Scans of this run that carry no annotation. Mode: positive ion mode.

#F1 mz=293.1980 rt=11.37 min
261.1248 100; 190.9968 13; 242.9705 11; 237.1111 10; 149.0210 10; 128.9519 9; 211.0002 8; 201.0606 7; 102.1286 7; 260.9792 7; 207.1510 6; 101.0585 5; 261.2499 5; 209.1139 5; 260.9949 5; 178.0448 5; 275.2155 5; 195.0150 5

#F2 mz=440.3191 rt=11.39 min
301.1409 100; 383.3307 60

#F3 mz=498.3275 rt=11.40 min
498.3302 100; 301.1400 93; 383.3301 70; 440.2829 29; 440.3215 19; 198.9914 10; 87.0444 7; 413.2712 6; 203.1253 6; 383.1490 5; 115.0746 4

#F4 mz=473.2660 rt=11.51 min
473.2648 100; 413.2672 13; 59.0625 11; 414.2681 3; 301.1403 3; 357.1472 2; 88.1119 2; 427.2639 1; 373.1917 1; 226.9944 1; 415.2630 1; 396.9394 1; 456.3179 1; 413.0256 1; 371.0287 1; 195.0285 1; 415.0489 1

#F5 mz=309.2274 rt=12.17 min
309.2241 100; 226.9954 88; 59.0506 38; 127.0891 25; 117.0895 18; 59.0618 17; 208.0999 16; 291.9646 15; 277.2274 13; 227.0114 12; 175.1328 12; 226.1153 9; 292.1477 8; 286.0260 8; 88.1172 8; 267.1723 8; 128.9523 8; 84.0782 8

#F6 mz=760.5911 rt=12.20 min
760.5801 100; 149.0227 93; 184.0724 27; 391.2849 26; 167.0337 7; 279.1593 6

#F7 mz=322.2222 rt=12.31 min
322.2202 100; 262.9814 90; 239.1507 41; 256.9989 28; 305.2633 14; 305.1924 13; 280.0238 10; 151.0951 9; 115.0749 9; 88.1126 9; 210.9947 8; 220.1811 7; 150.0264 7; 118.9459 7; 197.1030 7; 192.9838 7; 176.0572 7; 231.1595 7

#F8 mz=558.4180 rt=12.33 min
558.4212 100; 541.3963 30; 322.2221 16; 175.1327 10; 262.9826 8; 322.3107 7; 233.1734 6; 523.4766 4; 59.0516 4; 322.1640 4; 239.1508 3; 256.9983 3; 369.3493 3; 480.8692 2; 313.2761 2; 291.2155 2; 415.1876 2; 498.2083 2

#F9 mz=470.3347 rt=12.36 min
384.3324 100; 367.2684 68; 302.1438 54; 470.3329 50; 453.3036 24; 354.2565 17; 175.1336 13; 337.2200 13; 233.1756 9; 301.1412 8; 203.1255 5; 354.3680 5; 384.1398 5; 384.2330 4; 59.0512 4

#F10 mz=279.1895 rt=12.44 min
149.0232 100; 205.0857 14; 121.0288 14; 149.8218 7

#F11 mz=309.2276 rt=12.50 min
309.2283 100; 294.1945 96; 226.9945 57; 221.1163 52; 277.1790 42; 203.1081 42; 161.0962 39; 59.0511 18; 277.2136 18; 294.1414 14; 291.9676 12; 175.1309 10; 233.1805 9; 277.1297 8; 234.0707 7; 249.9535 6; 235.1662 6; 175.1097 6

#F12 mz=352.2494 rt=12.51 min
74.0978 100; 309.2273 19; 226.9944 10; 294.1931 9; 309.1312 7; 335.2064 5; 309.1660 5; 309.1941 4; 277.1694 4; 115.0750 4

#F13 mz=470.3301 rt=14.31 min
384.3335 100; 470.3309 22; 367.2695 17; 453.3041 11; 175.1313 6

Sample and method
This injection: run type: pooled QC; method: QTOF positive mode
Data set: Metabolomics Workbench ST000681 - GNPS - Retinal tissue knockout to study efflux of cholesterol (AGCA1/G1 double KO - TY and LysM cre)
